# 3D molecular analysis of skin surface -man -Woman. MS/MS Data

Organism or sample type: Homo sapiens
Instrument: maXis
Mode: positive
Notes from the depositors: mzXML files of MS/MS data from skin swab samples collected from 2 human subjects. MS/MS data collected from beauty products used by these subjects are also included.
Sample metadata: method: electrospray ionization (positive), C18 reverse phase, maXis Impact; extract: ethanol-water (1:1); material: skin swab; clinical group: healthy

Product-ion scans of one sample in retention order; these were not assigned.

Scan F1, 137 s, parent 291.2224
strong (>30%): 160.1326
medium (5-30%): 142.1402 143.0052 144.0996 161.1379 167.0701 232.9326 274.2130 279.0953 289.1349

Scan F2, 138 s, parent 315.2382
strong (>30%): 185.0798 194.0562 197.0838 223.0679 227.0886 238.7300 248.0469 257.1622 281.0985 299.1039

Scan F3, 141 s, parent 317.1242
strong (>30%): 167.0718 185.0843 194.0516 197.0751 209.0798 223.0974 227.0900 235.1023 263.0923 315.2241

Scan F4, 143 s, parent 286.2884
strong (>30%): 104.0855 145.0351 151.0079 201.1770 221.0362 225.0605 227.9959 233.0752 252.0369 271.0451

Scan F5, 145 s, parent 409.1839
strong (>30%): 409.1828
medium (5-30%): 153.0569 213.0386 313.1316 321.0946 330.1621 347.1392 384.1623 389.1674 406.2682

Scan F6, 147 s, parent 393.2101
strong (>30%): 262.9644 305.0737 393.2101
medium (5-30%): 320.9304 326.1711 329.1466 336.1110 353.1755 391.2315 391.2940

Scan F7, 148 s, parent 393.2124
strong (>30%): 113.1344 149.0238 228.9464 242.0746 311.1905 313.1596 319.0828 343.1128 347.1835 370.2213

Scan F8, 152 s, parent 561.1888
strong (>30%): 279.1282 304.0837 315.0994 321.2048 335.6628 349.1216 418.1098 482.5483 527.0039 528.9382

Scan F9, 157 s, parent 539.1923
strong (>30%): 151.0372 267.1568 284.1177 322.0150 325.0828 369.1345 424.4657 494.1233 498.4948 539.1852

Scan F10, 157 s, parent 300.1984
strong (>30%): 107.9954 108.1485 191.1133 248.2660 254.0724 258.2481 259.0322 259.2629 262.0453 300.1947

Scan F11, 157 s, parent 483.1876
strong (>30%): 177.1465 483.1842
medium (5-30%): 137.0642 206.8075 228.1160 275.0734 293.0460 315.1182 326.1602 369.1154

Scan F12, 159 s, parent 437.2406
strong (>30%): 95.1011 106.0519 330.0426 341.0479 351.2221 352.1477 361.8677 392.1171 430.4608 434.2844

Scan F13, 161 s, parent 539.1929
strong (>30%): 367.2864 407.4924 451.0786 539.1849
medium (5-30%): 189.0994 244.1288 427.7730 480.4657 489.5027 499.0151

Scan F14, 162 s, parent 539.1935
strong (>30%): 141.0650 181.0526 205.0285 270.9665 281.1269 290.1270 475.0154 480.4744 489.4763 498.4983

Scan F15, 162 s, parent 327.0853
strong (>30%): 115.0325 123.0470 147.0490 198.0281 267.1602 274.0843 280.1034 285.2805 295.2066 309.1542

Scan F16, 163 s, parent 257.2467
strong (>30%): 215.2109 239.1503 257.2447
medium (5-30%): 133.0145 143.1098 161.0216 173.2167 173.8905 187.1886 213.9341

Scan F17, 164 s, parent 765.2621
strong (>30%): 765.2648
medium (5-30%): 123.1604 133.0995 266.1009 267.1277 340.9745 539.1715 544.5731 563.9459 595.1514

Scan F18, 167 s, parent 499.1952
strong (>30%): 499.1905
medium (5-30%): 217.1098 253.0806 302.8740 311.0891 320.1099 348.9955 351.0358 497.1629 497.2429

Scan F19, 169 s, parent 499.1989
strong (>30%): 151.0347 166.9335 171.0859 250.8660 270.9892 300.9062 441.3088 456.2836 497.0605 497.1848

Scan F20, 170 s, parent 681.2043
strong (>30%): 360.8423 462.0705 635.2567 681.1965
medium (5-30%): 209.1120 291.0801 309.1400 591.1619 593.2639 639.1500

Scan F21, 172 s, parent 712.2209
strong (>30%): 175.0680 321.1335 409.0321 537.5780 548.1359 549.1514 583.6040 623.0320 650.0993 675.5057

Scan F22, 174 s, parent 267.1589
strong (>30%): 267.1578
medium (5-30%): 189.0883 207.1023 209.1091 228.8679 236.0986 251.0267 265.1031 265.1378 265.2636

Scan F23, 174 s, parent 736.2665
strong (>30%): 200.0690 237.0138 355.1751 382.9496 399.1429 467.3084 496.0448 527.0631 623.2255 736.2727

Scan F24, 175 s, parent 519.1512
strong (>30%): 153.0541 181.0506 243.1436 348.1849 386.0986 393.8209 426.7357 470.5748 488.5601 498.4676

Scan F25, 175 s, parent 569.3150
strong (>30%): 205.0510 569.3193
medium (5-30%): 202.0697 261.0505 325.1937 328.7527 387.1512 425.0764 518.2909 539.1198

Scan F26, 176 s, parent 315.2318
strong (>30%): 108.0221 151.0383 169.0502 181.0485 216.0815 277.9854 280.1396 301.1615 313.1591 313.2090

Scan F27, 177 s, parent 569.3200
strong (>30%): 92.0194 201.0498 237.0107 304.0940 331.1713 351.1845 373.1368 427.0607 523.1821 524.2251

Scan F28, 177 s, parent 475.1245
strong (>30%): 151.0444 171.1092 177.0987 208.0054 209.1234 229.1208 244.0072 279.1347 304.0801 415.1281

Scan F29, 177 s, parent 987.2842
strong (>30%): 505.1277 506.1302
medium (5-30%): 288.3058 392.9921 476.1215 499.0367 505.1862 519.1705 756.5667 796.0433

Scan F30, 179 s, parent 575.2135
strong (>30%): 575.2095
medium (5-30%): 123.0719 181.0533 183.0780 238.9540 277.0936 305.0977 378.1355 436.9589 526.4829

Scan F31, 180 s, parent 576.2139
strong (>30%): 147.0043 181.0559 203.0638 307.1449 309.1607 413.1555 419.2047 435.0804 561.3203 573.0934

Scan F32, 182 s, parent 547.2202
strong (>30%): 131.0158 135.0393 195.0674 213.0670 230.8952 231.1372 291.2358 315.1554 434.1590 535.7237

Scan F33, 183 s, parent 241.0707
strong (>30%): 181.0480 241.0668
medium (5-30%): 118.9236 123.0739 131.0066 159.0633 179.0583 182.0484 183.0104 214.8485

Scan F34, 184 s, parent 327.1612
strong (>30%): 133.0670 134.0683 137.0635 155.0076 163.0783 282.0893 285.2802 292.0446 295.1430 325.1610

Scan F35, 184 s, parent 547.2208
strong (>30%): 547.2132
medium (5-30%): 129.0641 226.0582 261.0117 295.1306 500.4818 508.9767 526.9709 527.0258 545.2126

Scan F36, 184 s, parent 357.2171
strong (>30%): 357.2127
medium (5-30%): 184.1024 202.1056 216.1251 286.1670 294.0956 297.1649 315.0705 321.1542 355.2308

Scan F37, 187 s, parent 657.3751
strong (>30%): 249.0752 573.0216 657.3708
medium (5-30%): 264.0844 264.1107 285.1412 294.0444 297.1341 371.2129 613.7913

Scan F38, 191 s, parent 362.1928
strong (>30%): 167.0415 194.0545 351.2054 362.1909
medium (5-30%): 167.0724 250.0848 271.1137 305.0561 307.1871 341.2278

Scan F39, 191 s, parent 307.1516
strong (>30%): 307.1499
medium (5-30%): 118.0854 146.9659 157.1161 185.1005 199.1188 219.0169 238.0813 243.1593 256.2881

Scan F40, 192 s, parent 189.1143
strong (>30%): 125.0952 171.1018 172.1033
medium (5-30%): 107.0893 107.9353 122.1068 143.1082 148.9580 153.0911 187.0495

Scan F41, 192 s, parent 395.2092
strong (>30%): 155.9930 179.0372 200.0521 211.1025 261.1149 270.7467 307.2322 309.0593 314.1672 384.2045

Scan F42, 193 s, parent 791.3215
strong (>30%): 401.1219 461.9504 603.2011 604.2098 759.1689
medium (5-30%): 241.8452 307.0648 439.2541 552.2247 602.2795

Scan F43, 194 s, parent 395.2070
strong (>30%): 395.2050
medium (5-30%): 167.0387 192.0137 249.2198 316.9917 324.1106 341.1354 373.0942 379.2506 393.1558

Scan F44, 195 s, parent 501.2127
strong (>30%): 501.2079
medium (5-30%): 136.0796 195.1285 266.9676 268.1037 271.0903 420.7011 462.1124 479.3004 499.1501

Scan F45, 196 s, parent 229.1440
strong (>30%): 109.1004 122.9085 128.1187 133.1038 137.0962 183.0833 186.9515 199.0569 227.1639 229.1448

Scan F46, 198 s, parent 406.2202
strong (>30%): 406.2189
medium (5-30%): 192.0553 223.1714 225.9838 306.8871 366.0894 395.2254 396.2346 404.2053 404.2286

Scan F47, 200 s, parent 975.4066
strong (>30%): 205.0567 281.1999 307.1730 390.1802 476.5297 480.1641 497.1800 499.1885 816.6525 887.3260

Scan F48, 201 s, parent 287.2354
strong (>30%): 184.1694 185.1798
medium (5-30%): 95.0389 139.0582 157.0886 158.1254 206.1268 244.0382 245.9727 285.1449

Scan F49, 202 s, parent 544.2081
strong (>30%): 164.9364 182.0562 185.0922 224.0790 324.1861 343.1011 360.1694 411.0871 480.4847 498.4960

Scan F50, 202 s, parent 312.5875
strong (>30%): 181.0519 205.0596 223.0732 237.0917 272.1565 283.0551 285.1078 295.1787 297.1492 309.8890

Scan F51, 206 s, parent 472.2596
strong (>30%): 328.6698 472.2536
medium (5-30%): 225.0543 256.0746 265.0821 281.0731 377.0180 410.9782 444.2357 452.2707

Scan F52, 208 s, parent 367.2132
strong (>30%): 206.1068 211.0589 251.1297 276.9942 295.0933 309.1674 321.1582 365.1472 365.1920 365.2411

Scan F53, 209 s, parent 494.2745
strong (>30%): 99.0378 115.0473 121.0644 254.1482 375.1923 448.0734 483.2782 491.2715 491.9176 492.2850

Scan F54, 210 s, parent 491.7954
strong (>30%): 173.0592 192.0772 254.1482 257.9760 259.0607 296.7056 410.0829 455.8921 466.4265 489.2200

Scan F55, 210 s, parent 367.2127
strong (>30%): 164.0711 170.0150 186.0628 215.1055 296.0445 305.1776 347.9325 349.2069 354.3541 365.1926

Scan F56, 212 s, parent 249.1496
strong (>30%): 249.1465
medium (5-30%): 100.0127 122.9880 135.0117 135.9777 194.0932 219.0728 226.0645 247.0570 247.1352

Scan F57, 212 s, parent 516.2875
strong (>30%): 177.0563 195.0676 211.1688 236.9831 277.0936 453.2405 470.1434 505.2980 513.8012 516.2812

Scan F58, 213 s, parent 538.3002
strong (>30%): 538.2932
medium (5-30%): 262.9254 305.1290 309.0838 325.1005 380.1273 468.1132 494.1553 527.8051 536.3125

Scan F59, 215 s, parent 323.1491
strong (>30%): 323.1443
medium (5-30%): 111.0862 160.0154 216.9249 223.0882 232.9807 237.1486 249.1478 285.2755 321.1667

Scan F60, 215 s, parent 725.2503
strong (>30%): 317.1976 347.1201 349.1029 395.1927 409.1930 431.1667 587.3598 602.1820 629.7559 673.1437

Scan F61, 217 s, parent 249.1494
strong (>30%): 249.1458
medium (5-30%): 107.0790 148.9435 154.9930 171.0468 179.0692 207.1281 218.1077 231.0558 247.1133

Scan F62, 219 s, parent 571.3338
strong (>30%): 178.1092 199.0879 225.0783 227.1371 264.0788 295.6887 439.2251 525.1644 569.3557 571.3311

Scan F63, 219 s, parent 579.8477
strong (>30%): 176.0278 204.1090 207.0652 231.0741 238.1243 241.0012 426.4935 427.0897 526.1180 559.2717

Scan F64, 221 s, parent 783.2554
strong (>30%): 131.0865 324.1539 387.1240 393.2170 539.6145 551.0609 696.7263 729.1812 760.8150 783.2447

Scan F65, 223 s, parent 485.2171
strong (>30%): 485.2131
medium (5-30%): 161.0619 163.0354 174.0242 207.1310 281.0233 397.3123 417.1459 483.1963 483.2525

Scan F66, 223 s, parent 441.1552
strong (>30%): 441.1555
medium (5-30%): 83.8698 155.0996 233.1479 285.1652 302.8183 383.1133 383.2652 399.1073 415.7083

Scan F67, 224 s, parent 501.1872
strong (>30%): 441.1510 442.1494
medium (5-30%): 123.0410 138.1281 199.1609 205.0341 285.0308 435.7495 440.1599 443.1544

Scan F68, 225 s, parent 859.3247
strong (>30%): 441.1499 442.1602
medium (5-30%): 251.1308 371.7274 440.0847 445.1760 561.3301 622.1132 702.7858 851.3007

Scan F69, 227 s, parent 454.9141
strong (>30%): 137.0613 148.0535 270.8449 413.8599 447.9093 452.2397 452.9208 453.2107 453.2478 453.2777

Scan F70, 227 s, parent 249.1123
strong (>30%): 249.1103
medium (5-30%): 107.0523 157.9954 163.1142 174.9022 175.0759 186.9517 192.7897 195.1400 232.0701

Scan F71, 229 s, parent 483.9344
strong (>30%): 434.0810 440.1057 481.2390 483.9330
medium (5-30%): 153.0887 199.1301 210.1089 276.1603 280.1465 441.1667

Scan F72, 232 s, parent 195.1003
strong (>30%): 193.0189 195.0998
medium (5-30%): 114.9512 120.9593 133.0877 135.0834 137.0519 162.0255 175.1521 193.1572

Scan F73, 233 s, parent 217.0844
strong (>30%): 107.0934 136.0426 169.1183 186.1035 194.0045 196.0917 197.0739 197.1134 204.9370 215.0763

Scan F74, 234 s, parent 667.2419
strong (>30%): 125.1024 207.1222 667.2341
medium (5-30%): 166.1577 215.0646 268.0322 353.2610 443.1582 589.3627 665.1947

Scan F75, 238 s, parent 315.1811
strong (>30%): 120.9113 155.1070 173.9664 175.1496 177.1252 196.9121 209.1172 216.1080 254.1241 272.1272

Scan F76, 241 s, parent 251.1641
strong (>30%): 251.1612
medium (5-30%): 116.0078 129.0123 160.9634 193.9963 215.1348 233.1084 234.1548 235.1425 249.1437

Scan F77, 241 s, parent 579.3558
strong (>30%): 190.9977 248.1436 287.1750 361.2317 385.0946 419.0747 474.8154 522.3041 577.1800 577.7006

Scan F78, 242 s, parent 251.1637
strong (>30%): 251.1601
medium (5-30%): 117.0604 131.0000 174.1476 204.0777 213.1138 216.1431 249.1180 249.1474 249.1749

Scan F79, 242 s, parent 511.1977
strong (>30%): 133.0810 137.0963 149.0966 315.0145 356.1210 366.9276 474.2128 498.2458 509.2556 511.1978

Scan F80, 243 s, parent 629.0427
strong (>30%): 243.1500 274.1862 419.2173 522.1859 536.6600 595.6850 604.6802 621.6932 622.0388 627.2215

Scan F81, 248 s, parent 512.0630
strong (>30%): 102.0690 133.0887 167.1006 168.1028 221.1412 237.1455 243.1522 279.8264 424.9124 488.5031

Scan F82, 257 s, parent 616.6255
strong (>30%): 137.0636 166.0892 261.0860 353.0330 419.2375 443.1416 471.2400 528.6359 588.1364 614.1948

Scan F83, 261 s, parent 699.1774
strong (>30%): 221.1433 271.1628 490.7976 563.3500 647.0328 663.2360 681.6539 699.1842
medium (5-30%): 199.1272 603.1885

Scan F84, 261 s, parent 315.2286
strong (>30%): 105.0378 105.9535 162.0180 169.0641 180.9971 238.2502 251.1024 253.1469 253.9866 313.2086

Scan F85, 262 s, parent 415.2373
strong (>30%): 125.0980 149.0965 160.1892 228.1308 232.9868 263.0854 279.3309 279.7435 413.2680 413.3054

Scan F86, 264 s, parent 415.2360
strong (>30%): 167.0980 227.1257 231.0860 266.0843 282.1451 323.9819 332.1317 378.2014 397.2191 412.3228

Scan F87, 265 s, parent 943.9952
strong (>30%): 215.1114 261.1471 329.2509 489.1457 512.9316 584.3635 745.8268 835.3037 918.1729 943.9909

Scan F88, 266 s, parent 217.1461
strong (>30%): 125.0958 130.0791 135.0811 141.9122 153.0837 154.1023 166.8588 177.0933 199.1304 200.1309

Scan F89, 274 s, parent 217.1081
strong (>30%): 217.1064
medium (5-30%): 140.9751 143.0454 174.9890 215.0152 215.0502

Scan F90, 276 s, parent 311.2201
strong (>30%): 193.1546 205.0797 217.1508 293.2130 295.1928 299.1483 305.1119 309.1316 309.1975 311.2180

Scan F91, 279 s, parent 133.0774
strong (>30%): 133.0776
medium (5-30%): 92.0060 96.0348 115.9670 118.0507 119.0583 120.9221 131.0592

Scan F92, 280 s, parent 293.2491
strong (>30%): 102.0940 127.1160 138.0602 142.1225 160.1367 199.1355 256.1637 291.1240 291.2181 291.2802

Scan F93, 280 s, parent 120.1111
strong (>30%): 76.9580 102.0348 106.0662 106.9020 111.0232

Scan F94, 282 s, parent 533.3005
strong (>30%): 126.0547 131.0729 194.1210 243.1127 329.2546 370.7725 458.1685 485.9114 501.2798 529.1027

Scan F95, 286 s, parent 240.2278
strong (>30%): 95.9843 97.0557 105.0726 113.9615 158.9626 168.0773 197.0911 207.1485 221.1370

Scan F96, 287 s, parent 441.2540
strong (>30%): 421.3393 439.2284
medium (5-30%): 213.9865 229.9835 293.2097 337.1875 353.2205 400.9465 423.3515 439.3089

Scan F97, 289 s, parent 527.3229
strong (>30%): 125.0581 135.0004 156.9492 234.0180 268.0718 269.9258 280.1468 425.4137 507.3048 525.2903

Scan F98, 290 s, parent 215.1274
strong (>30%): 105.0563 114.9621 140.1023 142.1212 154.0952 175.0814 175.7851 199.1476 213.1432
medium (5-30%): 105.9496

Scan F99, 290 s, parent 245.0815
strong (>30%): 111.1094 121.9743 180.0108 181.1688 198.0870 200.1144 201.9654 210.7789 245.0799
medium (5-30%): 102.9497

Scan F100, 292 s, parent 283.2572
strong (>30%): 100.0865 118.0682 205.1939 207.0052 221.8863 223.1093 240.2297 247.2012 265.1797 267.1928
